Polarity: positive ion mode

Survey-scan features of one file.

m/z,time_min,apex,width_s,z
470.489,15.37,1.5e1,7,-
552.561,15.37,4.1e1,6,-
620.605,15.37,3.5e1,4,-
542.225,15.37,3.5e1,5,-
520.490,15.37,2.8e1,5,-
616.594,15.37,2.8e1,7,-
652.669,15.37,2.3e1,5,-
542.574,15.37,2.3e1,5,-
136.027,15.37,2.1e1,3,-
183.965,15.37,1.6e1,5,-
602.197,15.37,1.5e1,6,-
562.530,15.38,3.7e1,5,-
641.146,15.38,3.2e1,6,-
551.536,15.38,2.8e1,5,-
435.261,15.38,1.6e1,7,-
223.992,15.39,4.9e1,7,-
538.539,15.39,4.3e1,11,-
447.266,15.39,3.2e1,7,-
146.981,15.39,2.7e1,3,-
256.918,15.39,2.0e1,6,-
651.688,15.39,1.9e1,3,-
545.226,15.39,1.6e1,9,-
541.551,15.39,1.6e1,5,-
284.914,15.40,3.5e1,4,-
317.292,15.40,3.2e1,5,-
969.577,15.40,2.9e1,7,-
607.595,15.40,2.1e1,5,-
525.521,15.40,1.9e1,3,-
614.566,15.40,1.9e1,3,1
302.909,15.40,1.1e1,4,-
554.575,15.41,4.2e1,8,-
592.584,15.41,4.2e1,8,1
313.913,15.41,2.4e1,7,-
663.668,15.41,1.5e1,4,-
112.087,15.41,1.1e1,7,-
245.888,15.42,4.2e1,25,-
596.615,15.42,3.0e1,9,-
291.627,15.42,1.5e1,3,-
584.215,15.42,1.1e1,3,-
580.217,15.42,4.4e1,12,-
534.511,15.42,4.1e1,13,-
117.961,15.42,2.0e1,8,-
523.504,15.42,1.6e1,4,-
580.590,15.43,4.8e1,8,-
540.552,15.43,4.4e1,9,-
522.511,15.43,3.6e1,6,-
563.552,15.43,2.7e1,6,-
538.223,15.43,2.1e1,3,-
244.893,15.43,1.3e1,5,-
618.599,15.44,3.8e1,8,-
632.629,15.44,3.4e1,5,-
648.643,15.44,3.1e1,11,-
602.567,15.44,2.6e1,3,-
650.656,15.44,2.6e1,5,-
577.550,15.44,2.0e1,5,-
113.519,15.44,1.7e1,7,-
970.556,15.44,1.6e1,6,-
643.123,15.44,1.5e1,7,-
592.594,15.45,4.9e1,5,-
548.527,15.45,4.4e1,15,-
616.584,15.45,2.7e1,10,-
644.623,15.45,2.2e1,3,-
468.294,15.45,2.1e1,5,-
535.513,15.45,2.1e1,3,-
600.541,15.45,1.9e1,5,-
286.918,15.45,1.7e1,5,-
678.698,15.45,1.5e1,2,-
550.533,15.46,4.1e1,5,-
142.991,15.46,3.1e1,5,-
284.920,15.46,3.0e1,5,-
453.792,15.46,2.8e1,14,-
482.476,15.46,2.2e1,5,-
523.247,15.46,1.9e1,5,-
435.257,15.46,1.7e1,3,-
492.454,15.46,1.3e1,6,-
578.570,15.47,5.3e1,16,1
524.525,15.47,4.7e1,4,-
608.609,15.47,3.9e1,12,-
567.585,15.47,3.1e1,3,-
600.556,15.47,2.3e1,4,-
114.015,15.47,2.0e1,6,-
619.604,15.47,1.9e1,8,-
700.681,15.47,1.6e1,4,-
696.639,15.47,1.1e1,3,-
550.542,15.47,5.7e1,11,-
646.622,15.47,3.6e1,8,-
529.265,15.47,3.0e1,14,-
672.643,15.47,2.7e1,10,-
604.584,15.48,4.2e1,11,-
632.618,15.48,3.9e1,10,-
101.508,15.48,3.7e1,6,-
142.996,15.48,3.1e1,5,-
315.282,15.48,1.6e1,9,-
466.279,15.48,1.2e1,4,-
634.632,15.49,4.3e1,5,-
465.259,15.49,2.6e1,6,-
569.597,15.49,2.0e1,5,-
927.260,15.49,1.5e1,6,-
593.269,15.49,1.3e1,4,-
101.510,15.50,4.0e1,15,-
678.672,15.50,2.5e1,3,-
138.979,15.50,2.2e1,4,-
677.683,15.50,1.7e1,12,-
468.453,15.50,1.7e1,3,-
603.566,15.50,1.6e1,5,-
629.184,15.50,1.5e1,3,-
704.727,15.50,1.5e1,5,-
680.696,15.50,1.5e1,4,-
111.960,15.50,1.2e1,5,-
590.578,15.51,3.9e1,4,-
520.494,15.51,2.4e1,8,-
593.577,15.51,2.4e1,8,-
514.542,15.51,1.8e1,4,-
533.479,15.51,1.7e1,2,-
518.473,15.51,1.5e1,3,-
590.567,15.52,4.6e1,5,-
568.581,15.52,4.3e1,9,-
548.520,15.52,3.7e1,3,-
532.493,15.52,2.7e1,5,-
676.685,15.52,2.4e1,9,-
609.632,15.52,2.3e1,3,-
100.957,15.52,2.1e1,6,-
103.959,15.52,2.0e1,23,-
311.261,15.52,1.3e1,5,-
639.675,15.52,1.2e1,4,-
510.502,15.53,4.2e1,9,-
586.541,15.53,2.6e1,4,-
580.206,15.53,2.5e1,5,-
498.512,15.53,2.2e1,10,-
549.517,15.53,2.2e1,9,-
715.187,15.53,2.0e1,12,-
555.565,15.53,2.0e1,4,-
688.689,15.53,1.9e1,4,-
611.646,15.53,1.4e1,3,-
167.989,15.53,1.2e1,6,-
536.525,15.53,5.5e1,15,-
709.120,15.53,1.9e1,3,-
245.889,15.54,4.1e1,6,-
560.519,15.54,2.8e1,5,-
617.585,15.54,1.7e1,9,-
559.506,15.54,1.1e1,5,-
146.985,15.55,2.7e1,5,-
482.462,15.55,2.6e1,4,-
665.675,15.55,1.8e1,7,-
480.445,15.55,1.5e1,4,-
594.586,15.56,4.3e1,3,-
579.560,15.56,3.6e1,4,-
674.670,15.56,2.1e1,5,1
486.283,15.56,2.1e1,5,-
631.618,15.56,2.0e1,4,-
618.599,15.57,3.8e1,3,-
551.534,15.57,2.2e1,6,-
511.511,15.57,2.1e1,10,-
686.652,15.57,2.0e1,3,-
286.906,15.57,1.5e1,5,-
580.580,15.58,4.9e1,7,-
540.560,15.58,3.6e1,5,-
522.509,15.58,3.3e1,6,-
642.614,15.58,3.0e1,6,-
605.585,15.58,2.6e1,6,-
496.498,15.58,2.4e1,4,-
690.686,15.58,2.2e1,4,-
102.128,15.58,2.1e1,7,-
670.642,15.58,1.8e1,6,-
591.570,15.58,1.8e1,2,-
530.328,15.58,1.8e1,6,-
653.677,15.58,1.2e1,4,-
928.251,15.58,1.1e1,4,-
578.564,15.58,5.8e1,4,-
614.575,15.58,2.7e1,4,-
599.426,15.58,1.4e1,4,-
675.669,15.58,1.1e1,5,-
570.598,15.59,1.8e1,7,-
611.639,15.59,1.7e1,4,-
582.220,15.59,1.4e1,5,-
291.621,15.59,1.1e1,6,-
576.556,15.60,4.9e1,32,-
651.643,15.60,2.2e1,3,-
679.689,15.60,1.5e1,4,-
544.492,15.60,1.4e1,6,-
590.571,15.61,5.1e1,4,-
540.546,15.61,4.2e1,5,-
636.654,15.61,4.0e1,4,1
138.982,15.61,3.1e1,15,-
684.641,15.61,1.6e1,7,-
589.197,15.61,1.3e1,5,-
105.959,15.61,1.2e1,8,-
560.526,15.62,3.5e1,11,-
165.994,15.62,3.1e1,9,-
553.566,15.62,2.4e1,11,-
652.672,15.62,2.3e1,6,-
571.492,15.62,1.2e1,6,-
145.959,15.63,3.6e1,4,-
492.467,15.63,1.9e1,5,-
614.555,15.63,1.9e1,4,-
480.460,15.63,1.7e1,5,-
114.020,15.63,1.7e1,8,-
594.601,15.64,4.7e1,8,1
115.965,15.64,3.0e1,5,-
539.544,15.64,2.7e1,8,-
